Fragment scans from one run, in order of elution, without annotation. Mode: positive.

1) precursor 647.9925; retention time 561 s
115.1119, 77
116.1143, 35
117.0905, 100
173.1517, 92
174.1457, 29
175.1323, 39
231.1933, 91
232.2003, 44
233.1735, 80
291.2151, 62
337.1024, 38
349.2584, 38
407.3043, 29
647.9832, 32

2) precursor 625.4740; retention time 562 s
115.1123, 71
173.1524, 89
175.1317, 71
214.1551, 75
227.2004, 75
231.1927, 77
233.1769, 100
243.1767, 80
269.7182, 80
272.1956, 66
291.2130, 89
301.2167, 82
315.2384, 80
581.4653, 82

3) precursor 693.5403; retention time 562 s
109.0975, 7
117.0931, 12
173.1517, 13
175.1312, 10
231.1920, 14
241.2003, 7
278.2744, 7
392.9442, 8
451.0770, 7
685.0180, 10
690.6816, 10
691.5098, 8
691.7469, 10
693.5318, 100

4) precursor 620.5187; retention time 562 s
102.0609, 11
108.0844, 10
141.1110, 11
175.1291, 13
214.1503, 9
227.2006, 100
228.1773, 10
228.2032, 25
241.1942, 9
250.1892, 11
275.1557, 9
414.8298, 14
473.3403, 10
603.4856, 10

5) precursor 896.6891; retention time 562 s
115.1107, 25
117.0897, 18
157.1238, 8
173.1534, 16
175.1339, 19
231.1941, 18
233.1727, 15
669.9595, 16
812.0944, 9
813.0847, 16
814.5699, 11
815.5537, 8
893.6368, 9
896.6788, 100

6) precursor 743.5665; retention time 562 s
117.0885, 15
118.0951, 12
157.1190, 14
215.1640, 12
669.9753, 12
735.0338, 13
736.5583, 12
739.8898, 12
740.8806, 24
741.0200, 20
741.1990, 20
741.5399, 21
741.8840, 15
743.5579, 100

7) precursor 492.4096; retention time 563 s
141.1628, 28
149.0220, 100
150.0290, 18
167.0322, 56
168.0364, 12
205.1094, 9
239.1637, 9
283.2280, 12
307.1873, 47
325.2715, 9
447.3419, 12
448.3534, 9
449.3780, 12
451.3662, 9

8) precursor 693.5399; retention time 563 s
115.1104, 8
117.0891, 7
173.1513, 6
174.1555, 5
175.1295, 5
243.1774, 5
291.2133, 5
298.7435, 5
349.2558, 5
685.0176, 9
685.5240, 5
690.4976, 5
691.2625, 4
693.5318, 100

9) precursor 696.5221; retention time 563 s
115.1090, 14
117.0891, 10
173.1525, 12
175.1338, 8
233.1714, 9
298.7347, 5
469.3224, 5
685.0151, 12
685.5149, 7
687.4796, 6
687.9968, 7
693.5308, 76
694.0307, 100
694.5302, 38

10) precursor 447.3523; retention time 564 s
107.9658, 8
121.0269, 11
134.9682, 6
141.1624, 5
142.1631, 4
149.0228, 100
150.0241, 15
167.0330, 32
168.0386, 5
177.1291, 4
188.1275, 5
277.9198, 7
362.9038, 4
413.2442, 5

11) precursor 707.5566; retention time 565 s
115.1101, 10
117.0922, 10
173.1521, 11
175.1326, 14
227.1993, 11
283.2631, 12
365.1351, 50
366.1395, 15
483.0359, 8
703.8449, 9
703.9914, 24
704.5054, 27
704.9905, 18
707.5480, 100

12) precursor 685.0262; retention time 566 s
115.1127, 34
117.0903, 50
159.1392, 20
173.1530, 100
231.1933, 62
233.1744, 22
269.7155, 38
298.7402, 31
327.7635, 23
328.2600, 22
681.8546, 25
682.8345, 19
683.1673, 20
683.4983, 27

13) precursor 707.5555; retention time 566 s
117.0883, 17
173.1491, 18
365.1335, 100
366.1334, 16
545.3657, 17
551.3138, 16
699.0248, 21
699.5290, 25
700.0300, 15
703.9893, 58
704.4988, 56
705.0016, 35
705.5049, 28
705.9948, 38

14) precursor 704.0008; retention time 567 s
173.1509, 21
281.2432, 18
309.2752, 14
365.1355, 30
366.1416, 17
685.5385, 15
699.9935, 69
700.5175, 26
700.8664, 14
701.1945, 31
701.5351, 19
701.8812, 13
702.1843, 21
703.9933, 100

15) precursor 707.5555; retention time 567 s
115.1120, 4
173.1525, 8
365.1335, 13
366.1337, 4
367.1379, 3
695.4706, 3
699.0311, 3
699.5292, 4
703.8695, 3
703.9950, 15
704.4965, 24
704.9976, 21
705.4937, 11
707.5457, 100

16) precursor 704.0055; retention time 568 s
115.1119, 29
117.0912, 16
173.1540, 59
175.1339, 20
365.1349, 100
366.1336, 26
696.8439, 26
699.0308, 35
699.9935, 70
700.4973, 49
700.8665, 20
700.9903, 27
701.5389, 28
702.1772, 45

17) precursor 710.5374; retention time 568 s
115.1102, 5
117.0897, 10
173.1513, 5
365.1325, 13
366.1368, 6
685.5192, 4
699.5370, 6
706.4758, 5
706.9782, 5
707.4718, 9
707.5457, 100
707.9838, 9
708.0480, 92
708.5526, 38

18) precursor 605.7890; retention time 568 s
115.1088, 17
117.0897, 20
231.1963, 16
301.2176, 16
597.9519, 15
598.1213, 33
598.4559, 21
598.7897, 17
599.7730, 26
600.1062, 32
600.4324, 14
603.7990, 26
604.1246, 39
605.7808, 100

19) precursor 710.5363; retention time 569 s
117.0883, 3
173.1526, 5
365.1349, 6
366.1410, 3
685.0156, 5
699.5410, 3
706.4731, 4
706.9717, 10
707.4755, 8
707.5456, 100
707.9791, 5
708.0480, 83
708.5496, 36
710.5258, 31

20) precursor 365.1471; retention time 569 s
158.9633, 64
164.0824, 77
243.0999, 100
362.2335, 61
363.2938, 64

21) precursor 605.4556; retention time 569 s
115.1098, 20
233.1714, 17
272.1969, 26
298.7386, 31
347.2782, 19
393.2397, 17
397.2794, 16
583.0020, 17
598.4471, 17
598.7864, 23
599.7669, 33
600.1075, 38
600.4343, 56
603.7978, 100

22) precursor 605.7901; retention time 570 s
115.1116, 27
117.0925, 25
173.1553, 48
214.1591, 27
269.7150, 31
301.2181, 32
327.7584, 39
389.2579, 27
598.1190, 37
598.4567, 65
599.7717, 100
600.4384, 52
603.7947, 37
604.1277, 47

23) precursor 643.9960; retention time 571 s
117.0892, 12
173.1533, 14
269.7182, 9
606.9604, 11
611.4229, 10
637.1423, 10
638.7971, 12
640.4395, 12
640.5316, 11
641.4445, 13
641.4888, 10
642.2521, 10
642.4898, 35
643.9880, 100

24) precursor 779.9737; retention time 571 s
117.0909, 6
175.1286, 7
696.0075, 23
696.5076, 10
697.0052, 6
698.4823, 100
698.9868, 39
699.4882, 33
700.4849, 6
776.0533, 6
777.5278, 7
777.9313, 14
778.0334, 7
778.4194, 7

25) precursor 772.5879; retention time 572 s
173.1548, 48
693.5286, 36
694.0358, 24
694.5309, 21
696.0066, 73
696.5019, 39
698.4825, 100
698.9926, 57
699.4875, 28
769.5712, 31
769.9260, 36
770.0482, 25
770.9021, 21
771.0538, 30

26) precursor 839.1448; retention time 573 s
115.1102, 29
117.0928, 37
173.1531, 45
227.1939, 20
231.1948, 15
233.1694, 18
271.2225, 12
291.2178, 16
556.0734, 12
698.4861, 26
698.9905, 17
737.5073, 17
837.6279, 20
839.1351, 100

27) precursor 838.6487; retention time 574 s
101.0573, 7
117.0902, 7
173.1535, 12
175.1284, 6
227.1957, 6
231.1900, 6
233.1733, 14
694.0715, 5
698.5296, 6
698.9975, 6
699.4841, 6
836.3943, 7
836.9588, 6
838.6379, 100

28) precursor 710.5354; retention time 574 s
115.1101, 16
117.0908, 23
173.1523, 74
214.1564, 15
231.1955, 34
233.1740, 43
289.2366, 30
365.1339, 25
706.9784, 26
707.4754, 26
707.5479, 98
708.0481, 100
708.5531, 47
710.5253, 68

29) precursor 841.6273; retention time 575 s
115.1129, 11
117.0905, 9
119.0977, 7
173.1544, 15
185.1346, 8
231.1952, 9
233.1742, 8
698.4802, 7
838.2990, 6
838.6377, 73
838.9445, 7
839.1354, 100
839.2435, 7
839.6353, 66

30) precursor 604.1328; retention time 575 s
173.1500, 74
233.1739, 60
269.7165, 51
330.2376, 52
598.1171, 54
598.4529, 87
598.7957, 71
599.1171, 64
599.7710, 99
600.1065, 68
600.4501, 50
601.1038, 45
601.7550, 49
604.1293, 100

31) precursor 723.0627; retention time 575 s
117.0901, 18
173.1525, 18
175.1330, 10
233.1698, 13
714.5417, 24
717.5138, 11
719.8704, 13
720.2168, 34
720.5411, 23
720.7738, 13
720.8730, 16
721.3180, 27
721.5361, 15
723.0538, 100

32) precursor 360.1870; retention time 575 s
105.0325, 27
107.9654, 5
158.9659, 5
163.0740, 100
164.0743, 17
168.9155, 5
269.0853, 6
358.2715, 6

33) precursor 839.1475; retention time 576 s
115.1105, 17
117.0911, 8
173.1522, 14
175.1326, 9
185.1317, 4
186.1231, 4
231.1949, 13
233.1732, 9
234.1763, 5
283.2577, 4
836.6205, 4
836.9631, 9
837.0089, 5
839.1371, 100

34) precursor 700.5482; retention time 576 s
115.1125, 2
173.1538, 2
243.1767, 1
487.3262, 1
687.9920, 1
688.4966, 1
696.0006, 1
696.5101, 22
697.0099, 35
697.5127, 25
698.0134, 7
698.2812, 1
698.4866, 100
698.9880, 94

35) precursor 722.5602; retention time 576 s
115.0754, 6
115.1103, 8
117.0909, 5
173.1522, 8
175.1334, 3
234.1805, 3
714.0316, 3
714.5333, 4
719.8759, 5
720.2101, 7
720.5427, 6
720.6315, 2
720.9702, 3
722.5500, 100

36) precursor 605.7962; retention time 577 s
115.1096, 56
173.1520, 36
214.1532, 52
233.1736, 41
255.2308, 29
270.2193, 33
598.1174, 67
598.4545, 97
598.7930, 50
599.7693, 66
600.1152, 100
600.7720, 33
603.7886, 80
604.1315, 49

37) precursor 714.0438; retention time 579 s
117.0892, 14
173.1535, 15
174.1574, 12
231.1933, 20
233.1707, 16
291.2149, 12
298.7434, 16
327.7634, 13
356.7777, 13
357.2770, 12
365.2934, 14
710.5129, 15
711.5234, 12
714.0381, 100

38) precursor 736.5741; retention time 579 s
115.1095, 17
117.0903, 20
173.1502, 10
227.1992, 10
233.1722, 12
342.9273, 11
439.3270, 9
469.3173, 9
733.0148, 10
733.5187, 22
733.8043, 9
734.0189, 14
735.0056, 10
736.5676, 100

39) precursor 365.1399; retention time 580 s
129.9866, 1
141.1135, 1
171.1396, 2
184.8881, 1
214.9627, 2
243.0986, 1
244.1013, 1
333.2111, 2
363.1930, 1
363.2621, 2
365.1346, 100

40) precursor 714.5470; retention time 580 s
115.1102, 18
117.0895, 32
173.1522, 32
231.1928, 27
233.1713, 19
269.7269, 22
289.2361, 16
291.2156, 20
298.7339, 24
299.2404, 15
327.7617, 39
330.2419, 15
405.3256, 15
714.5381, 100

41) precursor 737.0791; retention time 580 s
115.1095, 9
117.0912, 8
173.1514, 18
231.1963, 7
233.1786, 12
240.0961, 6
365.1360, 8
733.0140, 14
733.5201, 11
734.0240, 31
734.5107, 11
735.0134, 7
735.4884, 17
737.0684, 100

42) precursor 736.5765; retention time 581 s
115.1115, 9
117.0902, 28
173.1523, 15
174.1515, 12
231.1940, 17
233.1738, 11
269.7180, 9
728.0508, 23
728.5636, 14
733.0154, 53
733.5173, 100
734.0167, 53
734.5267, 13
734.8860, 15

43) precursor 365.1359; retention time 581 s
121.1041, 2
139.9114, 2
243.0950, 3
244.1036, 1
353.3433, 2
365.1342, 100

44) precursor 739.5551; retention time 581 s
115.1092, 8
117.0890, 9
173.1556, 7
231.1906, 8
234.1769, 4
735.4897, 5
735.9969, 9
736.4993, 8
736.5668, 62
737.0680, 100
737.2893, 4
737.4931, 4
737.5707, 30
739.5513, 37

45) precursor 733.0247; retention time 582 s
115.1099, 20
117.0913, 19
173.1535, 23
231.1979, 10
698.4736, 11
724.4941, 14
728.0624, 10
728.5145, 10
729.0127, 51
729.5150, 29
730.0286, 10
730.5035, 15
730.5466, 13
733.0175, 100

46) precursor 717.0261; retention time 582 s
101.0950, 10
115.1109, 21
117.0896, 14
173.1525, 51
175.1315, 17
231.1940, 28
233.1730, 28
269.7170, 23
298.7391, 18
327.7605, 14
330.2397, 12
714.0359, 100
714.5371, 98
715.0430, 58

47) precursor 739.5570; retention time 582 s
115.1127, 5
117.0891, 5
173.1511, 10
231.1956, 4
233.1729, 4
714.5416, 4
735.5023, 5
735.9918, 10
736.4979, 11
736.5670, 100
737.0042, 5
737.0673, 89
737.4964, 3
737.5673, 35

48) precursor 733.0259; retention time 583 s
115.1105, 36
117.0902, 14
173.1525, 75
233.1752, 14
309.2766, 15
714.0431, 13
724.4977, 17
725.0067, 13
728.0622, 20
728.5167, 19
729.0115, 97
729.5134, 100
730.0077, 23
730.0586, 24

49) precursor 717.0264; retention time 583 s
115.1105, 22
117.0907, 25
173.1519, 72
231.1952, 27
233.1734, 22
269.7186, 18
289.2368, 15
298.7389, 18
327.7583, 16
356.7823, 14
714.0369, 91
714.5400, 100
715.0418, 40
717.0187, 34

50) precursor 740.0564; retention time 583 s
115.1104, 14
117.0880, 5
173.1525, 9
405.3163, 3
728.0648, 5
736.0076, 4
736.4916, 9
736.5665, 57
736.9935, 5
737.0682, 100
737.4966, 3
737.5678, 77
738.0729, 24
740.0457, 24

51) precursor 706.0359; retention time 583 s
115.1084, 23
117.0905, 41
173.1513, 40
231.1947, 27
233.1670, 22
289.2014, 15
289.2365, 22
349.2557, 27
365.1339, 100
366.1358, 25
702.1827, 19
702.5139, 27
702.8535, 24
704.4950, 17

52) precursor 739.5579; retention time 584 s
115.1116, 4
117.0884, 4
173.1523, 7
175.1312, 2
231.1908, 2
728.0575, 2
728.5531, 3
735.4919, 6
735.9914, 7
736.4974, 7
736.5665, 74
737.0020, 4
737.0680, 100
737.5694, 39

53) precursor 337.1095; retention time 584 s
179.1032, 92
184.8896, 76
200.8635, 100
257.2558, 92
335.1784, 64
335.2214, 84

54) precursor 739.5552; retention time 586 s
115.1099, 5
117.0902, 3
173.1521, 6
714.0306, 3
728.0530, 3
735.4854, 4
735.9943, 12
736.4991, 8
736.5665, 94
737.0026, 7
737.0685, 100
737.5051, 3
737.5703, 42
739.5453, 39

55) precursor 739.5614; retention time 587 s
115.1107, 23
117.0898, 15
173.1515, 53
231.1933, 26
232.2008, 17
233.1693, 15
269.7200, 17
349.2557, 12
735.9953, 40
736.5002, 28
736.5646, 100
737.0021, 22
737.0688, 82
737.5686, 39

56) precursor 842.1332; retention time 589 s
115.1102, 12
117.0902, 13
173.1530, 17
174.1593, 11
175.1347, 7
231.1965, 11
233.1739, 7
298.7441, 5
347.2807, 5
601.4285, 5
838.6351, 71
839.1376, 100
839.6392, 66
840.1415, 38

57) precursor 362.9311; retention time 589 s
90.9752, 32
105.0311, 35
107.9646, 49
158.9599, 38
163.0768, 100
164.0792, 46
184.8856, 30
226.9489, 22
297.9835, 30
349.2151, 36

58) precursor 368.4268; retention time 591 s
145.9581, 8
185.8872, 6
188.1221, 6
218.0962, 8
243.9408, 6
285.0109, 7
318.2072, 6
326.7937, 7
366.1389, 15
366.2253, 6
366.3357, 4
368.4235, 100

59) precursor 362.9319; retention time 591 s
105.0326, 53
106.0397, 52
158.9606, 29
163.0738, 95
164.0766, 66
165.0925, 33
226.9513, 100
250.1593, 34

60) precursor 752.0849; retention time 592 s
107.9647, 36
115.1104, 53
117.0884, 47
145.9559, 42
173.1481, 100
173.1668, 36
174.9373, 41
226.9477, 50
242.9268, 48
291.2190, 45
429.7751, 36
710.4568, 38
743.0472, 58
746.0238, 67

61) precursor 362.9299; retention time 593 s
105.0344, 52
149.1363, 39
158.9673, 39
163.0741, 57
164.0746, 32
184.8886, 34
226.9531, 100
294.9406, 34
360.3589, 25

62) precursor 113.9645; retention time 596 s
95.9353, 5
98.9655, 5
101.0062, 6
108.9564, 4
111.9657, 13
113.9631, 100

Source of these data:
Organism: Homo sapiens
Acquired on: maXis
Study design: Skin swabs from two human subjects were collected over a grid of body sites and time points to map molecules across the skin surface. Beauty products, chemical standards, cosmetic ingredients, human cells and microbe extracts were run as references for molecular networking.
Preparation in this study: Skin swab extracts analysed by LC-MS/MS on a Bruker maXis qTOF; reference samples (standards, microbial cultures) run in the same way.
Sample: material: skin swab
Title: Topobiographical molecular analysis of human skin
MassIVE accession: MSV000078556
